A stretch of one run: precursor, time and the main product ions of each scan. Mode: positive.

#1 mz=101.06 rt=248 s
82.0117	50
83.0498	999
83.0861	65
101.0602	535

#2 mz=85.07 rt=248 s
84.9603	999
85.0291	104
85.0654	316

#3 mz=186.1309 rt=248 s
75.0267	208
77.0060	75
79.0216	210
93.0371	235
95.0164	109
107.0527	87
121.0682	43
127.0939	112
145.1043	278
163.1149	999

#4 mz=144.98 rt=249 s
75.0268	68
77.0060	46
79.0216	158
84.9604	50
93.0373	85
95.0163	72
103.9560	124
121.9664	999
122.0194	347

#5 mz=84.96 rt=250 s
84.9602	999
85.0289	128
85.0653	272

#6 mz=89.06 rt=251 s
77.9994	226
87.0046	999

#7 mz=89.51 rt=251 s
75.4967	42
77.9994	220
87.0046	999

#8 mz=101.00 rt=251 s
82.0115	58
83.0496	999
89.0026	163

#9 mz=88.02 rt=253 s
76.9990	736
85.0076	270
86.0039	937
86.0073	999
88.0223	420

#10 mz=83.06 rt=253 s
76.9385	67
80.0351	317
83.0609	999

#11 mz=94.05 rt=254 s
80.0350	999
80.9459	121
82.0144	666
91.0015	188
92.0001	160

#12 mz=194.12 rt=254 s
107.0496	21
135.0442	281
141.9706	203
142.9787	27
149.0603	18
156.9581	31
170.9731	326
194.1177	999

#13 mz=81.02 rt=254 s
75.9042	7
79.0185	45
79.0548	148
81.0176	999

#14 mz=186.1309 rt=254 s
75.0267	267
77.0060	81
79.0216	195
93.0371	216
95.0164	95
107.0527	94
121.0683	43
127.0938	139
145.1043	295
163.1148	999

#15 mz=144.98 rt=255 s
75.0268	60
77.0059	55
79.0216	181
84.9602	41
93.0371	87
95.0165	62
103.9559	143
121.9664	999
122.0195	309

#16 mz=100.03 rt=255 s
76.9989	361
82.0738	123
83.0861	823
86.0041	999
88.0047	285
89.0024	256
95.0092	290
97.0093	115
98.0077	56

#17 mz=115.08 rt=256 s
79.0548	58
97.0653	999

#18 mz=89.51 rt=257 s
77.9994	218
87.0046	999

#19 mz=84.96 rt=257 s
78.9111	12
84.9603	999

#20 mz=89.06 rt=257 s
77.9994	229
87.0046	999

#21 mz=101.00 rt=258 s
83.0497	999
87.0020	122
89.0027	117
101.0034	50

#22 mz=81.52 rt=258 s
79.0185	999
79.0548	793

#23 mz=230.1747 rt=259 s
83.0861	100
149.1329	210
166.1590	339
167.1432	101
184.1693	106
194.1539	81
212.1645	999

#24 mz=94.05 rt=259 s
80.0350	999
80.9457	114
82.0145	426
85.0152	76
91.9999	258

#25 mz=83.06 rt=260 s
80.0351	272
83.0608	999

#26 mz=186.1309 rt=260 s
75.0267	295
77.0059	87
79.0216	195
93.0371	209
95.0163	100
107.0527	92
121.0683	46
127.0939	152
145.1043	317
163.1148	999

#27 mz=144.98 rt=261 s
75.0267	67
77.0058	55
79.0216	151
93.0370	82
95.0163	67
103.9559	109
121.9664	999
122.0194	212

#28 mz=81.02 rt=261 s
76.0501	8
79.0185	64
79.0548	154
81.0176	999

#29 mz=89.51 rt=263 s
77.9994	230
87.0046	999

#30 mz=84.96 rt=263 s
77.3295	13
79.5275	11
82.4769	15
84.9603	999

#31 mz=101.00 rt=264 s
83.0497	999
89.0026	105
101.0035	40

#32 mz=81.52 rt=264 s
79.0185	999
79.0549	482

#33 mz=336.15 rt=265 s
84.0814	84
85.0847	46
160.0427	89
161.0461	60
176.0707	60
177.0741	87
278.0899	210
279.0929	999
336.1505	303

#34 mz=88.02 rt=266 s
76.9986	274
85.0072	491
86.0042	999
86.0081	164
88.0222	741

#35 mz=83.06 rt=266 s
80.0350	432
83.0608	999

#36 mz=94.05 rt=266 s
77.8787	198
80.0349	960
82.0144	999
82.9292	191
92.0001	681

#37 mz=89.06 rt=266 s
77.9994	296
87.0046	999

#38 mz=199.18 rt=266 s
76.0640	38
83.0864	81
97.1019	38
100.0761	582
107.0859	50
111.1171	412
121.1013	42
186.1619	43
199.1810	999

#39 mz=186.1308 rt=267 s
75.0267	257
77.0059	90
79.0216	199
93.0371	231
95.0164	104
107.0527	87
121.0682	49
127.0938	119
145.1043	278
163.1148	999

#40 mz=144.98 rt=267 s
75.0267	88
77.0059	53
79.0216	170
93.0371	100
95.0165	70
103.9560	112
121.9664	999
122.0195	206

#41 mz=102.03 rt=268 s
79.0184	999
88.0237	383

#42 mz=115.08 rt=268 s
79.0549	50
97.0652	999

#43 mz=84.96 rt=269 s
82.4767	29
84.9603	999

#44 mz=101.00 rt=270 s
82.0117	58
83.0497	999
89.0024	118

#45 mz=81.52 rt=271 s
79.0185	999
79.0548	499

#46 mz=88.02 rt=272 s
85.0072	165
86.0039	999
86.0080	191
88.0221	817

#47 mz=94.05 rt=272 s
80.0349	999
82.0144	637
92.0003	111

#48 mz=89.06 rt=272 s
77.9993	227
87.0046	999

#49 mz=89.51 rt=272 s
77.9993	232
87.0046	999

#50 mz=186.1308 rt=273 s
75.0267	299
77.0059	97
79.0216	167
93.0371	194
95.0163	80
107.0526	99
121.0680	53
127.0938	187
145.1042	334
163.1148	999
181.1252	46

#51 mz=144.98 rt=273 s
75.0267	126
77.0060	68
79.0216	227
93.0371	123
95.0163	93
103.9560	131
121.9664	999
122.0194	168

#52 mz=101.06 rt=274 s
83.0497	999
84.0893	42
89.0023	95
101.0601	491

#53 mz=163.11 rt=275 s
80.9456	145
84.9603	139
98.9559	52
116.9665	209
139.9822	999
163.1122	45

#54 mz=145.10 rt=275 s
75.0267	113
77.0059	75
79.0216	236
93.0371	125
95.0163	84
103.9560	132
121.9664	999
122.0194	165

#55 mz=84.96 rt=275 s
82.4768	16
84.9603	999

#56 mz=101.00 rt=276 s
83.0497	999
89.0025	194
101.0035	48

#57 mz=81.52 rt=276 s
79.0184	999
79.0549	651

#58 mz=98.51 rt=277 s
77.9994	202
81.0705	155
87.0046	999
90.9483	63
96.0099	103

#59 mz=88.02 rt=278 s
76.9988	726
80.8867	164
85.0077	163
86.0035	715
86.0073	996
88.0223	999

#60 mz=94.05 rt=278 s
80.0351	999
80.9458	148
82.0143	735
82.9947	218
92.0005	131

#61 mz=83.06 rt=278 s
80.0349	110
83.0608	999

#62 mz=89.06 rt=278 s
77.9994	203
87.0046	999

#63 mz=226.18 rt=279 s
81.0704	304
83.0861	246
93.0706	74
95.0858	239
97.0653	86
97.1016	181
100.0761	81
107.0858	156
114.0921	47
121.1011	173
124.1122	50
163.1483	430
173.1326	132
180.1746	999
181.1582	197
198.1852	120
208.1697	81
226.1800	771

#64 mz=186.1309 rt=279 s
75.0267	325
77.0059	97
79.0216	185
89.0423	43
93.0371	198
95.0163	74
107.0526	98
121.0682	45
127.0939	185
145.1043	330
163.1148	999
181.1255	48

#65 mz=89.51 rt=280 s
75.4966	50
77.9994	211
87.0046	999

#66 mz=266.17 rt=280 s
109.0706	54
192.9646	70
245.0764	999
266.1723	633

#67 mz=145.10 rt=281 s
75.0267	67
77.0061	57
79.0216	152
93.0372	80
95.0164	86
103.9559	107
121.9664	999
122.0195	149

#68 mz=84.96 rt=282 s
76.0767	13
84.9603	999

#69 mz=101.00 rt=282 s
83.0497	999
89.0026	146

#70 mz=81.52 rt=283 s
79.0184	999
79.0549	551

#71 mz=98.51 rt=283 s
77.9994	228
81.0704	222
87.0046	999
90.9483	78
96.0099	75

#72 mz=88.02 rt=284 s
76.9986	276
86.0041	950
86.0080	187
88.0223	999

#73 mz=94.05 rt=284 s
80.0349	999
80.9457	116
82.0144	793
82.9950	102
91.0013	167
92.0001	218

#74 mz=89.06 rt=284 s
77.9993	229
87.0046	999

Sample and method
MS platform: Q Exactive
Study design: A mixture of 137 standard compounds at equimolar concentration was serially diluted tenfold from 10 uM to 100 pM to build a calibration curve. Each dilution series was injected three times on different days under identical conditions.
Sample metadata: method: Q Exactive; material: mixture of 137 standard compounds; dose: 100 nM; run type: standard
Study: 137 Standarts QE No Background
Keywords: Calibration Curve, 137 Standards
